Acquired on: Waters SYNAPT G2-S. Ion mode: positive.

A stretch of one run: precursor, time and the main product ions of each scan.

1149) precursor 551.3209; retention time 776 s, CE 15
112.9600 24
139.9165 29
144.9276 46
255.0139 24
257.0036 32
312.8707 38
343.8603 24
416.9658 41
458.1397 30
463.2464 24
483.1782 40
507.2888 39
533.5513 21
551.3188 100

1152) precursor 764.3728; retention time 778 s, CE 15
122.9255 12
233.8241 21
455.9050 16
522.7325 12
559.9391 12
586.0900 14
698.3326 14
713.9236 12
726.3890 16
727.4311 44
727.9208 17
729.8297 19
734.0878 17
764.3736 100

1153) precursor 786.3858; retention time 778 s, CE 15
242.9224 34
260.7415 28
271.0295 40
349.0248 32
377.4325 45
408.1627 30
625.8363 58
629.8380 44
686.9662 35
736.4151 33
736.9186 41
749.4389 100
756.3937 59
786.3854 87

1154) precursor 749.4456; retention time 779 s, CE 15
122.9250 31
171.1499 34
182.1783 27
226.9533 23
242.9218 25
383.6637 28
389.7025 34
441.2970 24
512.2004 23
702.9297 52
702.9473 37
745.6559 31
749.4406 59
749.4504 100

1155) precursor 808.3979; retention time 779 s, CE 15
124.9207 19
285.8235 23
382.1731 31
506.8289 33
655.0621 27
659.0970 38
678.8373 24
695.4901 19
759.4447 22
767.5120 21
771.4571 22
774.7035 30
780.8987 23
808.4075 100

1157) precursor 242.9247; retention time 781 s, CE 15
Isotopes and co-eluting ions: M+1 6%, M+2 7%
115.8505 40
120.0950 44
131.0479 36
142.1750 43
166.0672 45
175.2073 100
182.9366 45
189.0185 55
201.1128 34
206.7799 64
233.0534 47
236.0565 35
239.7884 35
241.2259 41

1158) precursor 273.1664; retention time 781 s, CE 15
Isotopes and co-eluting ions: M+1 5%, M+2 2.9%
106.0634 18
150.1275 34
152.0641 17
160.1113 16
174.0521 20
180.0812 98
196.1161 21
230.1255 37
230.1422 21
230.1527 63
259.0736 16
266.7798 21
271.1095 17
273.1645 100

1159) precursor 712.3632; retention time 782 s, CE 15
222.1467 14
284.2623 10
430.9362 11
500.2069 10
558.9556 11
585.4189 15
588.7658 10
639.9372 12
645.4869 11
653.8875 15
663.4081 13
679.7053 30
683.9628 10
712.3630 100

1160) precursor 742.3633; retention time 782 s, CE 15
141.0649 28
313.2504 43
343.2027 27
463.0413 23
605.5172 23
667.4480 36
668.3347 27
684.1094 33
705.4158 80
705.9146 38
712.3606 71
715.8919 27
740.4261 27
742.3649 100

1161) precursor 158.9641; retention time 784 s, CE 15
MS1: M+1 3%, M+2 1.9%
121.0862 69
131.0630 59
132.0682 54
134.0970 82
142.0635 67
142.0687 46
147.0825 100

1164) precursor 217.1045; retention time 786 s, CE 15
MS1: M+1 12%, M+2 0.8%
104.0736 78
110.0865 57
135.0899 60
143.0735 45
147.0905 36
147.0980 50
152.0701 62
159.0947 43
162.1220 42
165.1404 69
188.1457 31
189.0846 42
208.2022 49
217.1065 100

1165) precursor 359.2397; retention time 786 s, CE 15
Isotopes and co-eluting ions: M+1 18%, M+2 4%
183.1181 3
206.0609 4
224.0289 5
276.8349 6
293.8730 3
299.7606 3
316.1906 5
319.1695 3
323.0209 6
335.1517 10
355.7818 5
359.2412 100

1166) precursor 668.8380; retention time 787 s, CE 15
106.9507 16
116.8907 21
158.9647 21
175.1048 31
242.9272 38
262.8031 18
270.9748 39
378.8903 17
481.7079 22
564.4355 19
614.3928 18
633.3599 18
639.0771 19
668.8298 100

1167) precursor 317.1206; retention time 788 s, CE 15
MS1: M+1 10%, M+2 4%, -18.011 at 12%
128.0617 13
134.0928 22
145.0106 13
150.0651 13
162.0956 13
182.8924 25
199.1304 20
218.1904 18
237.1176 20
244.2028 17
277.1312 23
302.2062 22
302.2141 20
317.1196 100

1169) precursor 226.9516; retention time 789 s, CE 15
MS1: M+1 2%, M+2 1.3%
104.9919 58
107.0141 51
120.0910 68
127.0139 46
127.8305 42
130.9705 46
140.8781 73
143.8582 48
148.0914 83
155.8994 44
159.1073 42
162.8331 58
189.1140 66
204.7828 100

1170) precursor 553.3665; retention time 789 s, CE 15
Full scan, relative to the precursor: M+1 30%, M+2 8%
114.8927 53
181.0262 50
212.8472 73
216.8387 84
261.1458 77
318.3468 95
359.1977 92
444.1740 61
455.4810 64
495.4952 71
515.2896 70
521.9680 100
536.6910 71
553.3658 88

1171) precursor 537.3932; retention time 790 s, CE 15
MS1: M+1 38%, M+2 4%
112.8948 4
132.0557 3
199.0938 3
265.2467 3
266.0478 3
281.0500 5
283.0514 3
284.0505 3
304.1656 3
314.2346 3
411.0082 5
473.9923 10
481.1180 3
537.3913 100

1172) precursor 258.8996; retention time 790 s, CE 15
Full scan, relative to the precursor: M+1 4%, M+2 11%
110.0831 63
130.0653 58
132.0732 49
160.0838 42
164.1038 60
175.0627 71
175.0952 42
177.1044 100
187.0985 52
215.1621 55

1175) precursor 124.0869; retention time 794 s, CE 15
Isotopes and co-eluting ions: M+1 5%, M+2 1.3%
124.0854 100
124.0900 33

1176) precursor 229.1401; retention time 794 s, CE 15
131.0606 18
132.0685 13
134.0972 13
144.0530 22
148.0877 100
148.1139 17
148.8880 15
159.0950 17
173.0733 16
174.1243 19
189.1132 27
199.1396 14
212.2403 19
229.1417 44

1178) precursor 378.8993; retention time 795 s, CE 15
128.9513 33
153.1029 42
176.9905 67
223.0704 49
235.1201 100
255.1260 46
257.1245 40
336.1949 37
360.1861 42
361.1968 40

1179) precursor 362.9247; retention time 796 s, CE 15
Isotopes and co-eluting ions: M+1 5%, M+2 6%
124.0877 39
135.9290 53
157.0626 44
158.9654 100
170.0689 37
214.1020 37
236.9529 35
275.1733 47
295.1627 79
303.1216 35
346.0997 33

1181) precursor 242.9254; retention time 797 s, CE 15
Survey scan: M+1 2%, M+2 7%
124.1126 77
128.0557 67
133.1497 69
144.0818 62
147.0630 79
153.8214 69
160.8397 69
162.8828 65
163.1004 65
170.0951 67
171.1593 100
188.9424 94
210.1020 65
217.8933 85

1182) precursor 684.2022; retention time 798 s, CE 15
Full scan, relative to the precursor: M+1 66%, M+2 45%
147.0662 26
149.0450 12
207.0335 27
221.0852 50
266.9942 15
267.0018 22
281.0516 32
341.0176 100
342.0192 27
343.0159 24
355.0707 31
429.0900 45
431.0862 17
684.2014 25

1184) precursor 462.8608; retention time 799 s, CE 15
119.0527 18
122.9240 100
123.9408 41
124.9256 15
172.0860 25
176.0075 16
200.8629 20
242.9192 21
255.0527 20
261.0703 20
283.2607 15
298.1770 30
309.7681 18
311.0920 28

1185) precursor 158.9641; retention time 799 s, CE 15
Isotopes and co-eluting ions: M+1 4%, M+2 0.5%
116.0588 100
129.0729 47
143.0732 63

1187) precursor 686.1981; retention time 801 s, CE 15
207.0331 51
221.0827 100
222.0842 33
267.0014 61
303.2407 29
341.0193 76
343.0154 39
343.0214 42
356.0688 49
357.0695 54
401.9835 34
430.0937 65
498.1115 37
640.3759 35

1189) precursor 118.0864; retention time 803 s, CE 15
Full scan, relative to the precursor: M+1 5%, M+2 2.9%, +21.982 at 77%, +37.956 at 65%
118.0876 100

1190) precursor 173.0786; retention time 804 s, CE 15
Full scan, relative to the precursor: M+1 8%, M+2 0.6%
127.0534 48
133.9302 100
135.9238 72
156.0578 37
157.0443 98

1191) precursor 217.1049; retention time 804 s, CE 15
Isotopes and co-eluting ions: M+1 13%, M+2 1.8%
102.9408 12
114.9010 12
114.9642 18
116.8961 14
118.9203 18
124.9681 16
135.9262 100
136.8661 15
136.9328 15
139.0053 24
160.0851 34
175.0623 14
176.0924 16
202.0974 13

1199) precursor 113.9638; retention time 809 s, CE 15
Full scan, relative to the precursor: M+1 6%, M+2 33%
100.0794 19
100.7612 43
103.0813 28
104.1472 26
108.5678 22
111.6977 39
112.2193 100

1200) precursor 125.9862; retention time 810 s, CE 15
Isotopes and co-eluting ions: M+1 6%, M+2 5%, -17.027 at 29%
101.1954 26
105.9508 100

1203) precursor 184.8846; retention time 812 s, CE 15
100.9558 89
101.9494 94
101.9597 92
115.0288 100
133.1410 42

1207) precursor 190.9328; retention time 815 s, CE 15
104.9518 83
105.9617 60
109.0732 74
109.9578 52
111.9675 100
115.0579 84
121.0764 52
150.9349 74
152.0622 90

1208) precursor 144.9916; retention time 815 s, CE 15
115.0518 100

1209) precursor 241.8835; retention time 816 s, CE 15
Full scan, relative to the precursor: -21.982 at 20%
113.9363 10
114.9596 14
116.9278 28
124.9545 11
132.9708 12
159.0233 12
161.9730 12
162.9916 100
174.8788 30
177.0668 25
189.8650 11
198.8894 11
223.0405 10
236.8611 32

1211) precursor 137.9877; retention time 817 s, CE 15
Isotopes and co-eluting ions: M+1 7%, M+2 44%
103.8932 35
115.9936 100
127.0166 78
133.1326 59

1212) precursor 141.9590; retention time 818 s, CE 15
101.9571 96
103.9578 100
125.3741 73

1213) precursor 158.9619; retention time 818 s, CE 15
112.2760 42
112.5485 38
131.1846 41
144.0426 100

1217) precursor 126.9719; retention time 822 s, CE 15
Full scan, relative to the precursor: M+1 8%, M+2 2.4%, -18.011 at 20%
127.0373 100

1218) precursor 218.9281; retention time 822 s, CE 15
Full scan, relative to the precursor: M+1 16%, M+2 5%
107.9725 31
114.9594 46
115.0531 52
115.9660 25
120.9523 36
129.0664 52
132.9034 39
136.9295 90
141.0104 30
147.0454 30
151.0341 32
180.9761 43
188.0338 100
202.0491 51

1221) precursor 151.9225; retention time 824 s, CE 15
112.0073 27
112.9714 35
113.9588 15
113.9630 100
124.0267 31

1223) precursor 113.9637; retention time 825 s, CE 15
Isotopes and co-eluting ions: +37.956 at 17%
108.9479 17
109.1061 18
111.4925 100

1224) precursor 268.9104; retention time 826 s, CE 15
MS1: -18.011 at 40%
128.8719 11
132.9044 14
148.9200 13
149.9055 19
152.9148 9
166.9300 13
171.9364 8
184.8614 7
185.8808 7
190.8902 7
214.2160 100
240.1527 7
248.8290 10
260.1102 12

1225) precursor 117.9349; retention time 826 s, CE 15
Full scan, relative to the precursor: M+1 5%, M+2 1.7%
115.3153 100

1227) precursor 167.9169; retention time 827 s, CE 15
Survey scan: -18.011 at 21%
111.8917 90
112.9549 90
113.9671 71
127.0533 94
154.0646 100

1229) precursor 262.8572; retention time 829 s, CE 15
114.1294 11
117.0567 10
118.0790 16
132.9050 64
133.9116 100
134.9223 15
134.9435 9
143.8644 11
149.9081 15
150.9142 33
151.9234 90
151.9787 23
156.8886 13
220.7898 9

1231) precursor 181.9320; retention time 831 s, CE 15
100.9299 80
102.9817 60
116.9351 40
127.0572 100

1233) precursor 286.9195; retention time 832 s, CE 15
129.9017 41
132.9023 21
148.9232 24
162.8772 18
166.9190 24
189.8633 32
201.8876 16
204.8297 16
209.8739 100
210.8790 27
212.8772 19
213.9027 32
246.9020 17
247.8846 35

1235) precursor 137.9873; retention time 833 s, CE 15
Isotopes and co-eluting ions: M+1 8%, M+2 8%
100.6146 69
102.3426 59
104.4307 81
109.2615 55
109.4340 57
109.9833 100
113.5263 48
123.8726 52
126.7182 79

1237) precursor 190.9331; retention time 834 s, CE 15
106.9660 45
107.0490 100
113.9505 42
133.9119 42
136.0483 58
149.9081 64
182.9377 79

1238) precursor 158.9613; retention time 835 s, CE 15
159.0916 100

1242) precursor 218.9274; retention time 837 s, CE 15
113.9517 6
114.9571 4
115.9544 5
118.9204 17
132.9014 7
133.9109 5
141.9281 4
151.9220 7
184.8506 4
184.9702 5
204.0836 5
206.0044 6
211.7845 100
214.8269 4

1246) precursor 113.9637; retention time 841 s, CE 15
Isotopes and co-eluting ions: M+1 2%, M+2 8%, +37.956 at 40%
100.1099 97
104.8084 74
110.2450 68
112.4009 100

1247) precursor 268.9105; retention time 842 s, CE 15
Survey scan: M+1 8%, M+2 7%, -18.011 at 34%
118.0580 85
132.9047 55
140.8730 63
148.9251 36
166.9329 100
169.8815 76
177.0216 73
178.8923 54
178.9205 40
181.0529 68
186.8981 38
192.8703 63
212.9186 47
228.8880 73

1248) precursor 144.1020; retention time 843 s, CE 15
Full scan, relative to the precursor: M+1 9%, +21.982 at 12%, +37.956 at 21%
100.9579 55
144.1026 100

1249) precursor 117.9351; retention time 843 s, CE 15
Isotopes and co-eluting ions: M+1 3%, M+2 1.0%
118.0853 100

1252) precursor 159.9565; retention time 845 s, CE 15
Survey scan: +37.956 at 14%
103.0068 100
108.0029 38
125.9353 33
132.0768 57
150.1356 96

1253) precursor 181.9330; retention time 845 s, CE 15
101.9267 44
124.1217 41
132.0372 98
134.8937 29
149.0459 100
170.0730 54

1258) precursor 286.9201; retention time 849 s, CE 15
113.9076 26
132.9025 19
172.8624 24
174.8687 53
175.9867 13
177.8684 18
201.8903 14
208.8973 21
209.8687 88
209.8751 100
210.8833 13
212.8687 21
227.8840 15
266.7808 15
